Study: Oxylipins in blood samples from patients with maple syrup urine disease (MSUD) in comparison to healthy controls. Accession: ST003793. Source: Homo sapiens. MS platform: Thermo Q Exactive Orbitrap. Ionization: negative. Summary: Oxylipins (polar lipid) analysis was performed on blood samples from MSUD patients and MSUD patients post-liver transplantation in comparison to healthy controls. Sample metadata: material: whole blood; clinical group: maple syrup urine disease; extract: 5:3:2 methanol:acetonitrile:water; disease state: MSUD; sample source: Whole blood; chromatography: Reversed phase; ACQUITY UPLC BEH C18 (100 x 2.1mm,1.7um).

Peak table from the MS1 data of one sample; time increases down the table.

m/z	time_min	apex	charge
109.003	0.86	8.8e4	-
340.117	0.87	5.4e5	-
247.039	0.87	5.3e5	-
338.067	0.87	4.8e5	-
211.083	0.87	4.7e5	-
293.115	0.87	4.6e5	-
390.134	0.87	4.5e5	-
227.103	0.87	4.5e5	-
187.041	0.87	4.3e5	-
279.039	0.87	4.2e5	-
267.074	0.87	4.0e5	-
185.056	0.87	4.0e5	-
715.801	0.87	4.0e5	2
305.045	0.87	3.9e5	-
423.153	0.87	3.6e5	-
261.055	0.87	3.6e5	-
169.061	0.87	3.5e5	-
160.060	0.87	3.4e5	-
129.018	0.87	3.2e5	-
150.055	0.87	3.0e5	-
184.061	0.87	2.9e5	-
214.072	0.87	2.8e5	-
304.061	0.87	2.8e5	-
384.107	0.87	2.7e5	-
212.056	0.87	2.7e5	-
174.022	0.87	2.6e5	-
244.130	0.87	2.6e5	-
239.059	0.87	2.5e5	-
144.029	0.87	2.4e5	-
187.108	0.87	2.4e5	-
187.001	0.87	2.4e5	-
476.134	0.87	2.3e5	-
474.155	0.87	2.3e5	-
420.145	0.87	2.2e5	-
272.089	0.87	2.1e5	-
151.025	0.87	2.0e5	-
279.099	0.87	2.0e5	-
362.103	0.87	2.0e5	-
302.052	0.87	2.0e5	-
231.135	0.87	2.0e5	-
247.093	0.87	1.9e5	-
485.135	0.87	1.9e5	-
201.037	0.87	1.9e5	-
116.034	0.87	1.9e5	-
302.136	0.87	1.8e5	-
243.062	0.87	1.8e5	-
154.025	0.87	1.7e5	-
168.066	0.87	1.7e5	-
473.135	0.87	1.7e5	-
200.056	0.87	1.7e5	-
199.072	0.87	1.6e5	-
172.062	0.87	1.6e5	-
322.071	0.87	1.6e5	-
201.124	0.87	1.6e5	-
298.070	0.87	1.6e5	-
116.049	0.87	1.5e5	-
101.023	0.87	1.5e5	-
148.043	0.87	1.3e5	-
231.098	0.87	1.3e5	-
174.040	0.87	1.2e5	-
450.156	0.87	1.2e5	-
304.079	0.87	1.2e5	-
173.056	0.87	1.2e5	-
281.036	0.87	1.1e5	-
161.011	0.87	1.1e5	-
154.061	0.87	5.0e5	-
139.050	0.87	4.7e5	-
132.945	0.87	4.4e5	-
229.155	0.87	3.8e5	-
316.151	0.87	3.8e5	-
389.061	0.87	3.7e5	-
652.194	0.87	3.0e5	-
146.982	0.87	3.0e5	-
343.003	0.87	2.9e5	-
243.044	0.87	2.9e5	-
183.015	0.87	2.5e5	-
277.015	0.87	2.5e5	-
731.104	0.87	2.3e5	-
301.060	0.87	2.2e5	-
606.075	0.87	2.2e5	-
558.065	0.87	2.1e5	-
747.076	0.87	2.0e5	-
275.018	0.87	2.0e5	-
232.059	0.87	1.8e5	-
177.022	0.87	1.8e5	-
270.121	0.87	1.8e5	-
122.060	0.87	1.7e5	-
208.983	0.87	1.7e5	-
385.091	0.87	1.5e5	-
687.059	0.87	1.4e5	-
262.987	0.87	1.3e5	-
242.067	0.87	1.3e5	-
185.993	0.87	1.3e5	-
476.171	0.87	1.3e5	-
131.045	0.87	1.3e5	-
148.979	0.87	1.2e5	-
655.110	0.87	1.2e5	-
241.012	0.87	1.2e5	-
188.045	0.87	1.2e5	-
140.034	0.87	1.1e5	-
